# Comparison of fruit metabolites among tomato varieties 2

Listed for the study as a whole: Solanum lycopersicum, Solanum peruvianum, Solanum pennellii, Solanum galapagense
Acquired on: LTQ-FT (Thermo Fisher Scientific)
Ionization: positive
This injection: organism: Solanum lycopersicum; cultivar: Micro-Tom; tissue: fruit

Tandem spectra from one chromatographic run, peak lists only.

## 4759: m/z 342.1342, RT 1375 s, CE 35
VERY STRONG [over 70%]: 222.0463 | STRONG [30 to 70%]: 325.0228 | MEDIUM [10 to 30%]: 205.1503 | WEAK [up to 10%]: 147.1572	204.0946	274.0464	283.0789

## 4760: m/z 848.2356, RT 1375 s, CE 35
VERY STRONG [over 70%]: 303.1528	686.4548	702.0865	830.2377 | STRONG [30 to 70%]: 304.1134	431.3074	582.0505	685.7892	793.5905	812.0677

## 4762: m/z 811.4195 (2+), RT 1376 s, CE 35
VERY STRONG [over 70%]: 736.7868 | STRONG [30 to 70%]: 680.2044	737.4891 | MEDIUM [10 to 30%]: 666.2228	680.8716	722.7704	788.3188	788.9919	1164.5237	1165.5432

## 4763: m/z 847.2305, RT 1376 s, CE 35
VERY STRONG [over 70%]: 303.1488 | STRONG [30 to 70%]: 539.1874	581.1539	684.5937	685.3725	701.0811	828.4030	829.3057 | MEDIUM [10 to 30%]: 465.2596	822.4479

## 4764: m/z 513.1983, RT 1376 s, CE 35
VERY STRONG [over 70%]: 247.2266	264.8419	494.9052 | MEDIUM [10 to 30%]: 187.0723	229.1452	469.2101	476.8544 | WEAK [up to 10%]: 351.3089	477.5600	488.0192

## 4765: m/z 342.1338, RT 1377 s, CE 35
VERY STRONG [over 70%]: 222.1048 | STRONG [30 to 70%]: 325.1450 | MEDIUM [10 to 30%]: 205.1370 | WEAK [up to 10%]: 147.1563	204.0817	274.0660	283.0968	324.1024

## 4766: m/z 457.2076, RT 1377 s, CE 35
VERY STRONG [over 70%]: 209.1626 | MEDIUM [10 to 30%]: 151.1437	438.9757 | WEAK [up to 10%]: 149.1732	165.1623	191.1603	395.2972	412.9974	421.0558	440.1024

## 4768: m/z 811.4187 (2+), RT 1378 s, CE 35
VERY STRONG [over 70%]: 736.7713 | STRONG [30 to 70%]: 680.2721 | MEDIUM [10 to 30%]: 666.5425	681.0009	723.0941	737.4890	788.4763	793.6412	1165.5554 | WEAK [up to 10%]: 1066.4692

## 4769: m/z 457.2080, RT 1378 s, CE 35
VERY STRONG [over 70%]: 209.1862 | MEDIUM [10 to 30%]: 151.1264	165.1368	438.9609 | WEAK [up to 10%]: 191.1655	421.0383	447.9371

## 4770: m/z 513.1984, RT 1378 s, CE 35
VERY STRONG [over 70%]: 247.1652	494.9548 | STRONG [30 to 70%]: 265.0220 | MEDIUM [10 to 30%]: 229.1790	387.3262	427.1978	432.3534	460.3267	469.2960	477.1149

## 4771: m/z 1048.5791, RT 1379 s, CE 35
VERY STRONG [over 70%]: 1030.5037 | WEAK [up to 10%]: 412.4956	430.4200	916.5281	1031.4919

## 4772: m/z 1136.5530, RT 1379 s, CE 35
VERY STRONG [over 70%]: 1076.3987 | WEAK [up to 10%]: 458.3161	620.4297	944.3794	1118.5060

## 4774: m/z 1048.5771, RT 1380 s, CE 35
VERY STRONG [over 70%]: 1030.5161 | WEAK [up to 10%]: 412.4343	430.3585	916.5237	1031.5242

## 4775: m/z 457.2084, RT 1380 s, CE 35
VERY STRONG [over 70%]: 209.1401 | MEDIUM [10 to 30%]: 151.1971	165.2145 | WEAK [up to 10%]: 149.1821	191.2284	193.2173	421.1649	439.0036

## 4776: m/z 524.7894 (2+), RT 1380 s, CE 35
VERY STRONG [over 70%]: 506.2932 | STRONG [30 to 70%]: 481.2957	507.3695 | MEDIUM [10 to 30%]: 193.1050	269.1375	285.1262	348.2597	360.8865	385.4039	470.4033

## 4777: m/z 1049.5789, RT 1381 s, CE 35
VERY STRONG [over 70%]: 1031.4751 | WEAK [up to 10%]: 413.4639	917.5018

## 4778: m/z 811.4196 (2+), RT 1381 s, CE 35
VERY STRONG [over 70%]: 736.7922 | STRONG [30 to 70%]: 680.3763	737.4821 | MEDIUM [10 to 30%]: 666.2177	723.0436	788.5417	793.6721	1165.5831 | WEAK [up to 10%]: 1066.5438	1222.5065

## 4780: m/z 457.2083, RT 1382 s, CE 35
VERY STRONG [over 70%]: 209.1449 | MEDIUM [10 to 30%]: 151.1826 | WEAK [up to 10%]: 149.1695	165.1231	191.1993	193.1353	421.0748	438.9370

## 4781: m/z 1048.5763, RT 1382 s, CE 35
VERY STRONG [over 70%]: 1030.5352 | WEAK [up to 10%]: 412.4549	430.3694	916.5740	1031.5575

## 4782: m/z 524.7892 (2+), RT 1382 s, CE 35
VERY STRONG [over 70%]: 506.0794 | STRONG [30 to 70%]: 285.1785	385.3508	481.2520	488.2072	507.0190 | MEDIUM [10 to 30%]: 383.3450	394.7841	406.2113	500.2560

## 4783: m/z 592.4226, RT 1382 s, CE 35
VERY STRONG [over 70%]: 574.4466 | MEDIUM [10 to 30%]: 255.2188 | WEAK [up to 10%]: 575.4572

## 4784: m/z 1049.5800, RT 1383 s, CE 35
VERY STRONG [over 70%]: 1031.5098 | WEAK [up to 10%]: 917.5203	1032.3312

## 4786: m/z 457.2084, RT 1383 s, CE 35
VERY STRONG [over 70%]: 209.1429 | MEDIUM [10 to 30%]: 151.1268	165.1884 | WEAK [up to 10%]: 149.1140	191.1116	193.1290	421.0420	439.1866

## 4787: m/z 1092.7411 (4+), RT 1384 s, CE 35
VERY STRONG [over 70%]: 1418.9357 | MEDIUM [10 to 30%]: 1055.6702	1060.2046	1064.4586	1375.7412	1381.2111	1413.3145 | WEAK [up to 10%]: 1053.2506	1057.4584	1337.7152

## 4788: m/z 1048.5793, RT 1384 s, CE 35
VERY STRONG [over 70%]: 1030.5042 | WEAK [up to 10%]: 412.4517	430.4424	916.5057	1031.5083

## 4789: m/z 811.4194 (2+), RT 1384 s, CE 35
VERY STRONG [over 70%]: 736.9199 | STRONG [30 to 70%]: 680.2333 | MEDIUM [10 to 30%]: 681.1121	722.9865	788.5084	1165.5618 | WEAK [up to 10%]: 666.5886	793.6183	1164.6726	1222.5168

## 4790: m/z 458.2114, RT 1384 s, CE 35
VERY STRONG [over 70%]: 209.1226	210.2468 | MEDIUM [10 to 30%]: 166.1435	440.2069 | WEAK [up to 10%]: 152.1402	267.3354	338.3911	395.9714	422.1362	448.8028

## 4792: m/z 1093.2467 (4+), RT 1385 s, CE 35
VERY STRONG [over 70%]: 1419.0322 | STRONG [30 to 70%]: 1381.1942 | MEDIUM [10 to 30%]: 1053.1313	1055.7050	1057.4753	1059.8765	1060.4954	1064.5450	1375.3113	1413.3226

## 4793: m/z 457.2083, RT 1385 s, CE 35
VERY STRONG [over 70%]: 209.1504 | MEDIUM [10 to 30%]: 151.0732	165.1134 | WEAK [up to 10%]: 149.1040	191.0704	193.2285	421.1021	439.0950

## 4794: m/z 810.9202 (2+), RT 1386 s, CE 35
VERY STRONG [over 70%]: 736.5696 | MEDIUM [10 to 30%]: 666.0099	679.7798	680.4741	788.4767	1164.5149 | WEAK [up to 10%]: 722.2838	787.7553	1065.4905	1165.5518

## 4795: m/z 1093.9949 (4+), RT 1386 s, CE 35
VERY STRONG [over 70%]: 1419.4492 | STRONG [30 to 70%]: 1381.7711 | MEDIUM [10 to 30%]: 1053.3306	1055.7258	1056.4304	1060.4900	1064.8639	1376.4781	1413.5323 | WEAK [up to 10%]: 1375.6967

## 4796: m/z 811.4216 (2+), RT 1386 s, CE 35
VERY STRONG [over 70%]: 736.9733 | STRONG [30 to 70%]: 680.2045 | MEDIUM [10 to 30%]: 666.3147	680.9623	722.8249	736.3721	788.5833	1165.5594 | WEAK [up to 10%]: 1066.4358	1222.5436

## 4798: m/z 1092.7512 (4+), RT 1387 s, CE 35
VERY STRONG [over 70%]: 1418.9010 | STRONG [30 to 70%]: 1060.1547	1381.1592 | MEDIUM [10 to 30%]: 1055.6747	1057.4803	1064.4822	1375.5159	1413.3904 | WEAK [up to 10%]: 1048.9028	1412.7056

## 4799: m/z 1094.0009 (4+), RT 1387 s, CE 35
VERY STRONG [over 70%]: 1419.4918 | STRONG [30 to 70%]: 1381.7081 | MEDIUM [10 to 30%]: 1056.1067	1057.9832	1060.5619	1064.9216	1375.9017	1382.3253	1413.9231 | WEAK [up to 10%]: 1032.3198

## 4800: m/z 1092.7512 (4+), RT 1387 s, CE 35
VERY STRONG [over 70%]: 1418.5492 | STRONG [30 to 70%]: 1380.7148 | MEDIUM [10 to 30%]: 1059.9601	1064.2684	1375.0554	1412.4255 | WEAK [up to 10%]: 1044.7283	1055.7090	1369.1431	1400.3596

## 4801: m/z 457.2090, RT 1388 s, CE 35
VERY STRONG [over 70%]: 209.2356 | MEDIUM [10 to 30%]: 193.2264	406.3920	421.3523	440.6527 | WEAK [up to 10%]: 137.1716	231.0260	399.0243	411.4290	439.4122

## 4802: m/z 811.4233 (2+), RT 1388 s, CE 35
VERY STRONG [over 70%]: 736.7817 | STRONG [30 to 70%]: 680.5451	737.4925 | MEDIUM [10 to 30%]: 666.3928	679.8910	723.0405	788.4921	1165.5454 | WEAK [up to 10%]: 1164.5725	1222.5481

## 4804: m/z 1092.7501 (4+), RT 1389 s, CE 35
VERY STRONG [over 70%]: 1418.9347 | STRONG [30 to 70%]: 1060.0487	1064.3530	1381.0281	1413.0040 | MEDIUM [10 to 30%]: 1056.1088	1057.5100	1364.0333	1375.0892	1381.6858

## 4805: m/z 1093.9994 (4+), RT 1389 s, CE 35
VERY STRONG [over 70%]: 1419.6362 | STRONG [30 to 70%]: 1064.8320	1381.4741 | MEDIUM [10 to 30%]: 1056.2235	1057.6866	1060.4985	1375.8851	1382.2399	1413.4298	1418.9519

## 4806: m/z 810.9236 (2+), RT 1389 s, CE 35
VERY STRONG [over 70%]: 736.5388 | STRONG [30 to 70%]: 680.0153 | MEDIUM [10 to 30%]: 722.6275	737.4765	787.8821	1164.4857 | WEAK [up to 10%]: 666.0943	788.4949	1165.5588	1221.5294

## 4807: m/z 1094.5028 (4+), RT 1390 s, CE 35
VERY STRONG [over 70%]: 1419.9655 | STRONG [30 to 70%]: 1065.1926	1382.1023 | MEDIUM [10 to 30%]: 1053.8636	1056.5188	1057.9961	1060.8715	1376.6556	1413.8807 | WEAK [up to 10%]: 1375.9503

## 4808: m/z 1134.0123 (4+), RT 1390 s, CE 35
VERY STRONG [over 70%]: 1091.4069	1112.6648	1454.7516 | STRONG [30 to 70%]: 1087.0052	1115.5229	1116.1417 | MEDIUM [10 to 30%]: 1079.8975	1084.3271	1417.3248	1448.8696

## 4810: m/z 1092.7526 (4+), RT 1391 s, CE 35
VERY STRONG [over 70%]: 1380.9725	1418.6320	1419.3093 | STRONG [30 to 70%]: 1036.3159	1053.0800	1055.6429	1060.0593	1381.6381	1412.9950 | MEDIUM [10 to 30%]: 1064.3625

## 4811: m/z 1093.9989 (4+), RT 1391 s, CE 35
VERY STRONG [over 70%]: 1419.6554 | STRONG [30 to 70%]: 1381.8424 | MEDIUM [10 to 30%]: 1053.3710	1056.1887	1057.8888	1060.3730	1064.8571	1376.1932	1413.4447	1414.4642

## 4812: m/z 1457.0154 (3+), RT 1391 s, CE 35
VERY STRONG [over 70%]: 1418.5829 | STRONG [30 to 70%]: 1412.7244 | MEDIUM [10 to 30%]: 1374.9396	1381.2424	1406.7306	1407.3733	1409.2531 | WEAK [up to 10%]: 1380.6001	1389.3309	1403.1602

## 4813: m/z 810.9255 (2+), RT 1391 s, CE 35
VERY STRONG [over 70%]: 736.2932	736.9803 | STRONG [30 to 70%]: 679.8257	680.4658	788.1531	1164.5291 | MEDIUM [10 to 30%]: 666.0522	722.6337	1065.4077	1165.4917

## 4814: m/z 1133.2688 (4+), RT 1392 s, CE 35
VERY STRONG [over 70%]: 1091.2371	1112.5527	1115.7671 | STRONG [30 to 70%]: 1417.0886	1448.9225	1454.9843 | MEDIUM [10 to 30%]: 1082.7357	1100.3213	1454.2990	1466.6495

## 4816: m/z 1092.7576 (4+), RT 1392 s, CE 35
VERY STRONG [over 70%]: 1381.1837	1418.6039	1419.2622 | STRONG [30 to 70%]: 1060.0964	1413.1973 | MEDIUM [10 to 30%]: 1029.3409	1053.1621	1055.6422	1064.3071	1375.2816

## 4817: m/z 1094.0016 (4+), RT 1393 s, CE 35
VERY STRONG [over 70%]: 1419.4801 | STRONG [30 to 70%]: 1060.5479	1064.8999	1381.8516 | MEDIUM [10 to 30%]: 1056.2913	1057.8669	1375.9271	1413.6299	1420.3600 | WEAK [up to 10%]: 1053.4570

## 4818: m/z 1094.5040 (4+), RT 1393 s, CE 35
VERY STRONG [over 70%]: 1419.6661 | STRONG [30 to 70%]: 1381.9354 | MEDIUM [10 to 30%]: 1056.5463	1058.1134	1060.6643	1061.3281	1065.0569	1376.1136	1413.9949	1420.3800

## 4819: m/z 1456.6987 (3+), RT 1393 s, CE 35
VERY STRONG [over 70%]: 1418.6285 | STRONG [30 to 70%]: 1412.4534 | MEDIUM [10 to 30%]: 1374.9735	1380.8367	1403.6040	1407.0137	1409.2200	1413.1334	1419.4193 | WEAK [up to 10%]: 1398.4178

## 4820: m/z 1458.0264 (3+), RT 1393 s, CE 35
VERY STRONG [over 70%]: 1418.8651	1419.5105 | STRONG [30 to 70%]: 1381.3365	1407.1960	1412.8936	1413.5536 | MEDIUM [10 to 30%]: 1370.5701	1375.7249	1404.1621	1409.8156

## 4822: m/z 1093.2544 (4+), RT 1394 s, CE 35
VERY STRONG [over 70%]: 1418.9707 | STRONG [30 to 70%]: 1381.2379 | MEDIUM [10 to 30%]: 1053.1626	1057.5190	1060.1052	1064.4316	1366.3027	1375.1049	1413.4467 | WEAK [up to 10%]: 1375.9755

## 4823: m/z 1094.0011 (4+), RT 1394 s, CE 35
VERY STRONG [over 70%]: 1419.7042 | STRONG [30 to 70%]: 1060.5575	1064.9149	1381.9015 | MEDIUM [10 to 30%]: 1049.3304	1053.8142	1056.0698	1058.1493	1413.5486	1418.9957

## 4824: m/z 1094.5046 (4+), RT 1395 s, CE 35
VERY STRONG [over 70%]: 1420.1754 | STRONG [30 to 70%]: 1060.8328	1382.3311 | MEDIUM [10 to 30%]: 1054.0919	1056.5740	1065.1406	1376.4141	1381.7220	1413.9060	1419.3882

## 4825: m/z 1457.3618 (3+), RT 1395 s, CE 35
VERY STRONG [over 70%]: 1418.7516 | STRONG [30 to 70%]: 1406.6294	1413.1724 | MEDIUM [10 to 30%]: 1369.0142	1375.0352	1380.9011	1403.5779	1409.4557	1412.3550	1418.0864

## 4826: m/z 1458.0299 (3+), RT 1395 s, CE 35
VERY STRONG [over 70%]: 1419.1052 | MEDIUM [10 to 30%]: 1381.5758	1404.2078	1410.2767	1412.9780	1413.6277 | WEAK [up to 10%]: 1360.0427	1398.4470	1401.1382	1420.2328

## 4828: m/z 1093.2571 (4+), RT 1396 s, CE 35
VERY STRONG [over 70%]: 1418.9486 | MEDIUM [10 to 30%]: 1053.2114	1057.5808	1060.1448	1064.4261	1375.3926	1380.9623	1381.6268	1412.7590	1413.5829

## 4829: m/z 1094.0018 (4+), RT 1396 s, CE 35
VERY STRONG [over 70%]: 1419.3593 | STRONG [30 to 70%]: 1060.5337	1064.9204	1381.7194	1420.0184 | MEDIUM [10 to 30%]: 1053.5693	1056.1316	1057.9502	1376.4169	1413.5426

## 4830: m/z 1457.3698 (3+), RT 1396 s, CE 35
VERY STRONG [over 70%]: 1418.5812 | STRONG [30 to 70%]: 1413.0137 | MEDIUM [10 to 30%]: 1374.9424	1403.7236	1406.9192	1409.3623 | WEAK [up to 10%]: 1331.7622	1363.5214	1397.3367	1398.3093

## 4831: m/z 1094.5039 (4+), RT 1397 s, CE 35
VERY STRONG [over 70%]: 1419.7211 | STRONG [30 to 70%]: 1056.3635	1060.8020	1065.1134	1420.4611 | MEDIUM [10 to 30%]: 1053.6028	1058.1348	1365.2247	1381.9772	1413.6959

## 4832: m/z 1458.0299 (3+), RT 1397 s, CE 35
VERY STRONG [over 70%]: 1419.1421 | STRONG [30 to 70%]: 1413.5508 | MEDIUM [10 to 30%]: 1381.1890	1403.9596	1407.2404	1409.8011	1412.8660 | WEAK [up to 10%]: 1370.0054	1375.4491	1401.7596

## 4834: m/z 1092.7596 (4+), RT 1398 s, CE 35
VERY STRONG [over 70%]: 1418.9753 | STRONG [30 to 70%]: 1064.4456 | MEDIUM [10 to 30%]: 1055.6367	1057.4919	1060.2123	1369.7748	1380.9351	1381.5490	1413.1024 | WEAK [up to 10%]: 1051.0492

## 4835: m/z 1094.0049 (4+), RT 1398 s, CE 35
VERY STRONG [over 70%]: 1419.6135 | STRONG [30 to 70%]: 1057.9260	1381.9426	1413.7040 | MEDIUM [10 to 30%]: 1053.7512	1060.4502	1064.6135	1359.2407	1375.9075 | WEAK [up to 10%]: 1061.1028

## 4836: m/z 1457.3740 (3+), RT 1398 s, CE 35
VERY STRONG [over 70%]: 1418.6971 | STRONG [30 to 70%]: 1413.0524 | MEDIUM [10 to 30%]: 1375.5321	1380.9370	1403.3711	1406.6292	1409.1550	1412.3633 | WEAK [up to 10%]: 1357.7087	1368.9539

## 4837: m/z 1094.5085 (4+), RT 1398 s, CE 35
VERY STRONG [over 70%]: 1419.6661 | STRONG [30 to 70%]: 1060.8265	1065.2888	1382.2261	1420.4205 | MEDIUM [10 to 30%]: 1053.7358	1056.2937	1058.1494	1376.0657	1414.3044

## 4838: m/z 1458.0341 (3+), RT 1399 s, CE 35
VERY STRONG [over 70%]: 1419.1848 | STRONG [30 to 70%]: 1413.1316 | MEDIUM [10 to 30%]: 1369.7495	1381.1689	1404.1467	1407.1930	1413.8468 | WEAK [up to 10%]: 1401.2573	1402.0054	1409.6382

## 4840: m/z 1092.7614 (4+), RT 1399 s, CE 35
VERY STRONG [over 70%]: 1418.8652 | STRONG [30 to 70%]: 1060.1185	1381.2999 | MEDIUM [10 to 30%]: 1056.0345	1057.3071	1064.4475	1369.5092	1375.2937	1380.6063	1413.0873

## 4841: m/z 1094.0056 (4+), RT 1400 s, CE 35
VERY STRONG [over 70%]: 1419.1321	1419.8246 | STRONG [30 to 70%]: 1056.2504	1057.7986	1060.3873	1064.7612	1381.7500	1413.6764 | MEDIUM [10 to 30%]: 1375.8998	1376.5948

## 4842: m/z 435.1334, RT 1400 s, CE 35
VERY STRONG [over 70%]: 273.1286 | MEDIUM [10 to 30%]: 417.2088 | WEAK [up to 10%]: 339.1294

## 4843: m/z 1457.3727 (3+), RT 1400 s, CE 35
VERY STRONG [over 70%]: 1418.6053 | STRONG [30 to 70%]: 1412.6123 | MEDIUM [10 to 30%]: 1369.3418	1375.1886	1381.2529	1406.9240	1413.2643	1419.3878 | WEAK [up to 10%]: 1380.5251	1409.5073

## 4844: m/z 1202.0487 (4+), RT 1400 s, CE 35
VERY STRONG [over 70%]: 971.9532	1163.8718	1183.5341 | STRONG [30 to 70%]: 712.0800	715.4442	913.6144	1021.3120	1137.1030	1158.5251	1167.2640

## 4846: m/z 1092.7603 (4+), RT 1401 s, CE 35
VERY STRONG [over 70%]: 1418.8905 | STRONG [30 to 70%]: 1381.2008	1413.2147 | MEDIUM [10 to 30%]: 1036.4510	1053.2750	1055.7635	1059.9523	1060.5641	1064.5137	1375.3672

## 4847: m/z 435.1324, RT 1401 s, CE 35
VERY STRONG [over 70%]: 273.0815 | WEAK [up to 10%]: 417.1711

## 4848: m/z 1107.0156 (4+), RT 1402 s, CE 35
VERY STRONG [over 70%]: 1437.8589 | STRONG [30 to 70%]: 1074.3535 | MEDIUM [10 to 30%]: 1078.6119	1400.4258	1419.6652	1431.9293 | WEAK [up to 10%]: 1067.3422	1070.0187	1393.7869	1426.1757

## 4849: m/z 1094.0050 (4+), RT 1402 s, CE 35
VERY STRONG [over 70%]: 1419.8969 | STRONG [30 to 70%]: 1419.2294 | MEDIUM [10 to 30%]: 1055.9890	1057.9858	1060.3859	1064.9038	1376.4110	1381.5970	1382.2828	1413.5736

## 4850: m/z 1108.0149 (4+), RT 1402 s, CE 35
VERY STRONG [over 70%]: 1438.3147 | STRONG [30 to 70%]: 1400.5687 | MEDIUM [10 to 30%]: 1067.7323	1070.3832	1074.4656	1079.0017	1432.3140 | WEAK [up to 10%]: 1069.7694	1072.0442	1394.9364

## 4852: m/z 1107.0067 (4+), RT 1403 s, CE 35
VERY STRONG [over 70%]: 1437.9166 | STRONG [30 to 70%]: 1074.3344	1400.1047 | MEDIUM [10 to 30%]: 1069.8702	1071.6824	1078.6910	1393.8033	1394.6272	1431.8246	1432.5863

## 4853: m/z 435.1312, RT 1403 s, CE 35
VERY STRONG [over 70%]: 273.1115 | WEAK [up to 10%]: 417.1044

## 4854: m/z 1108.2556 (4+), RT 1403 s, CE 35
VERY STRONG [over 70%]: 1438.5458 | STRONG [30 to 70%]: 1400.9268 | MEDIUM [10 to 30%]: 1070.4812	1072.0753	1074.7271	1079.0564	1432.8728 | WEAK [up to 10%]: 1067.6285	1388.9689	1395.0785

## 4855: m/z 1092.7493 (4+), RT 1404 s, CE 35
VERY STRONG [over 70%]: 1419.0231 | STRONG [30 to 70%]: 1060.0543	1064.4797	1381.1176 | MEDIUM [10 to 30%]: 1051.3989	1053.3031	1055.9153	1057.2212	1375.0831	1412.9735

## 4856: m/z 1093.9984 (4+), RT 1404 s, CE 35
VERY STRONG [over 70%]: 1419.5782 | STRONG [30 to 70%]: 1060.6680	1381.8798 | MEDIUM [10 to 30%]: 1056.4878	1057.8372	1064.6489	1065.2994	1338.4078	1376.2296	1413.5460

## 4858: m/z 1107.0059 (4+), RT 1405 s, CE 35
VERY STRONG [over 70%]: 1437.8230 | STRONG [30 to 70%]: 1074.3043	1400.0480 | MEDIUM [10 to 30%]: 1069.8916	1071.7068	1078.5642	1394.7635	1431.8334 | WEAK [up to 10%]: 1067.2458	1419.6378

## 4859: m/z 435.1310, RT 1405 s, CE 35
VERY STRONG [over 70%]: 273.0745

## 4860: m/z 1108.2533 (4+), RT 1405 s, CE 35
VERY STRONG [over 70%]: 1438.3033 | STRONG [30 to 70%]: 1074.7341	1079.1207	1400.6238 | MEDIUM [10 to 30%]: 1067.7615	1070.5244	1072.2006	1419.9856	1432.5096	1438.9774

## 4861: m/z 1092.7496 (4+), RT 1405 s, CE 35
VERY STRONG [over 70%]: 1419.2075 | MEDIUM [10 to 30%]: 1053.4742	1060.3916	1064.7280	1375.9425	1381.2443	1381.9200	1413.4216 | WEAK [up to 10%]: 1055.9982	1375.1814

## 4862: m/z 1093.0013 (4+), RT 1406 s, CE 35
VERY STRONG [over 70%]: 1418.7452 | STRONG [30 to 70%]: 1064.3085	1381.0217 | MEDIUM [10 to 30%]: 1035.9716	1046.5813	1052.6920	1060.0679	1375.2753	1412.9977 | WEAK [up to 10%]: 1369.4451

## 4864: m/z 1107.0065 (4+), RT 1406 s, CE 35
VERY STRONG [over 70%]: 1437.9475 | STRONG [30 to 70%]: 1400.1560 | MEDIUM [10 to 30%]: 1065.5782	1069.8586	1071.6584	1074.4398	1078.7837	1394.2872	1431.9469 | WEAK [up to 10%]: 1041.6184

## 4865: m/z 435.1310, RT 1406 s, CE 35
VERY STRONG [over 70%]: 273.0603

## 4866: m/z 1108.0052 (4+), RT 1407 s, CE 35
VERY STRONG [over 70%]: 1438.3312 | MEDIUM [10 to 30%]: 1070.2468	1074.5945	1078.8774	1394.7921	1400.2917	1400.9393	1432.3865 | WEAK [up to 10%]: 1065.9023	1388.8907

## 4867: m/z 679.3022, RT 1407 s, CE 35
VERY STRONG [over 70%]: 647.1788 | STRONG [30 to 70%]: 522.2047 | MEDIUM [10 to 30%]: 464.1898	490.1439	629.1870 | WEAK [up to 10%]: 401.1380	508.0236	603.3063	611.2097	643.2181

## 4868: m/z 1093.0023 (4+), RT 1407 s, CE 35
VERY STRONG [over 70%]: 1419.3365 | STRONG [30 to 70%]: 1060.3462	1381.3378	1418.6627 | MEDIUM [10 to 30%]: 1053.1895	1055.7324	1064.8892	1369.7643	1381.9806	1413.1908

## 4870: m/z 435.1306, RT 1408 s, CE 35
VERY STRONG [over 70%]: 273.0833

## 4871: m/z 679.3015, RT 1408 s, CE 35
VERY STRONG [over 70%]: 647.1611 | STRONG [30 to 70%]: 522.1027 | MEDIUM [10 to 30%]: 464.2125	490.2170	629.1868 | WEAK [up to 10%]: 401.2698	507.9797	603.1840	611.2403	643.1716

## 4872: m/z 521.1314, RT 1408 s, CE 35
VERY STRONG [over 70%]: 273.0439 | MEDIUM [10 to 30%]: 503.1228 | WEAK [up to 10%]: 153.1103	194.9846	297.0712	315.1359	339.2005	381.1569	382.9885	485.0478

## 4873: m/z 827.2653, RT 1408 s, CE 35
VERY STRONG [over 70%]: 303.1124 | STRONG [30 to 70%]: 681.1036 | MEDIUM [10 to 30%]: 345.1882	448.9553	465.1087	519.1188	663.0942	808.9709 | WEAK [up to 10%]: 489.2083	647.1133

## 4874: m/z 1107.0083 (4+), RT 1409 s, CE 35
VERY STRONG [over 70%]: 1437.8810 | MEDIUM [10 to 30%]: 1065.6907	1071.6892	1074.2471	1078.5974	1356.8562	1399.9950	1432.2113 | WEAK [up to 10%]: 1067.3735	1426.4148

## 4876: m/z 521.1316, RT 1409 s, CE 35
VERY STRONG [over 70%]: 273.0734 | MEDIUM [10 to 30%]: 503.0486 | WEAK [up to 10%]: 153.0399	195.0315	297.1555	315.1507	339.1671	381.1999	383.1290	485.0036

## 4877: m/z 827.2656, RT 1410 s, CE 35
VERY STRONG [over 70%]: 303.0776 | STRONG [30 to 70%]: 681.0300 | MEDIUM [10 to 30%]: 345.1694	448.9829	465.0928	519.1400	663.1740	665.0660	808.9784 | WEAK [up to 10%]: 561.1491

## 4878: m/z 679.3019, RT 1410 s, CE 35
VERY STRONG [over 70%]: 647.1769 | STRONG [30 to 70%]: 522.1605 | MEDIUM [10 to 30%]: 464.1672	490.1619	629.2650 | WEAK [up to 10%]: 401.1253	508.0880	603.2422	611.1352	643.2291

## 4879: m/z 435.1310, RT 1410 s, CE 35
VERY STRONG [over 70%]: 273.0593

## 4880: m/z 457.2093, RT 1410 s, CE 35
VERY STRONG [over 70%]: 191.1924	439.1219 | STRONG [30 to 70%]: 440.0492 | MEDIUM [10 to 30%]: 209.1741	342.2048	383.1477	421.0732	430.1219 | WEAK [up to 10%]: 391.3802	415.2700

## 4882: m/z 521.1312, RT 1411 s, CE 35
VERY STRONG [over 70%]: 273.1157 | MEDIUM [10 to 30%]: 503.0184 | WEAK [up to 10%]: 153.1065	195.0400	297.1996	315.0494	339.2081	381.0398	383.0973	485.0110

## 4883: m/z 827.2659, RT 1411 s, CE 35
VERY STRONG [over 70%]: 303.1446 | STRONG [30 to 70%]: 680.9351 | MEDIUM [10 to 30%]: 345.1796	449.0919	465.0787	519.1503	663.1237	664.9840	809.0685 | WEAK [up to 10%]: 561.0419

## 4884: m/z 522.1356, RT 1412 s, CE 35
VERY STRONG [over 70%]: 274.1345 | STRONG [30 to 70%]: 273.1093 | MEDIUM [10 to 30%]: 382.1561	486.0421	504.1401 | WEAK [up to 10%]: 152.9797	298.1890	315.1354	316.0750	340.1875

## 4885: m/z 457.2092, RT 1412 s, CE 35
VERY STRONG [over 70%]: 439.1046 | MEDIUM [10 to 30%]: 207.1982	209.1952	263.2119	355.0459 | WEAK [up to 10%]: 173.0519	191.1409	397.1830	413.3792	440.3179

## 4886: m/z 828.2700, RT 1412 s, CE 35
VERY STRONG [over 70%]: 303.1687	304.2102	519.7715 | STRONG [30 to 70%]: 345.1965	465.0980	520.5153	682.1359	753.5897	810.0361 | MEDIUM [10 to 30%]: 466.2146

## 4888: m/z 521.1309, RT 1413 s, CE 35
VERY STRONG [over 70%]: 273.1860 | MEDIUM [10 to 30%]: 503.0118 | WEAK [up to 10%]: 153.1020	195.1103	297.1057	315.0466	339.0677	381.0624	383.1663	484.9918

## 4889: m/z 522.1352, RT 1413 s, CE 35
VERY STRONG [over 70%]: 273.0863	274.0726 | MEDIUM [10 to 30%]: 316.0544	382.2297	486.1140	504.2086 | WEAK [up to 10%]: 298.1218	315.0508	340.1578	503.5615

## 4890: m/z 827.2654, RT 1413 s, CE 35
VERY STRONG [over 70%]: 303.1447 | STRONG [30 to 70%]: 680.8708 | MEDIUM [10 to 30%]: 345.2367	449.0544	465.0381	519.1172	663.1522	752.3152	808.4230	809.1348

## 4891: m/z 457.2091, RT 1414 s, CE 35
VERY STRONG [over 70%]: 438.9420 | STRONG [30 to 70%]: 209.2429	412.1100	448.2068 | MEDIUM [10 to 30%]: 269.2673	271.2603	396.0184	420.9690	429.2725	440.2486

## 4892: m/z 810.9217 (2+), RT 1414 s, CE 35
VERY STRONG [over 70%]: 736.5172 | STRONG [30 to 70%]: 680.1422 | MEDIUM [10 to 30%]: 722.5923	737.3925	788.5311	1164.5012 | WEAK [up to 10%]: 787.7828	1065.4418	1165.5186	1221.5450

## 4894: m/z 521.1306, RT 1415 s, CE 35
VERY STRONG [over 70%]: 273.0867 | MEDIUM [10 to 30%]: 503.0883 | WEAK [up to 10%]: 153.1082	195.1434	297.2372	315.1359	339.1481	381.1640	383.1827	485.0394

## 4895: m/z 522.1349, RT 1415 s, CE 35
VERY STRONG [over 70%]: 273.1562	274.1253 | MEDIUM [10 to 30%]: 486.0275	504.0441 | WEAK [up to 10%]: 153.0165	298.2295	315.0743	316.0808	340.1564	382.1013

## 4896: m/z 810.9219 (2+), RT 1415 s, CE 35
VERY STRONG [over 70%]: 736.3760 | STRONG [30 to 70%]: 679.7940	680.4897	736.9844 | MEDIUM [10 to 30%]: 666.0785	722.6355	788.1182	1065.4192	1164.5553	1165.5623

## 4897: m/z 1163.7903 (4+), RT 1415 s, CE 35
VERY STRONG [over 70%]: 1475.7565	1476.5044 | STRONG [30 to 70%]: 1513.4586 | MEDIUM [10 to 30%]: 1102.7651	1131.1321	1135.5190	1432.1635	1438.0135	1507.7340	1514.1226

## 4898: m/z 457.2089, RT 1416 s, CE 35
VERY STRONG [over 70%]: 191.2248 | STRONG [30 to 70%]: 209.0204	328.2208	413.3841	420.9178	439.1737 | MEDIUM [10 to 30%]: 372.9815	376.0061	403.3058	406.3807

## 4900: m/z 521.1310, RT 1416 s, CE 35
VERY STRONG [over 70%]: 273.0803 | MEDIUM [10 to 30%]: 503.0383 | WEAK [up to 10%]: 153.0605	195.1386	297.1968	315.0461	339.1160	381.1587	383.1300	485.1140
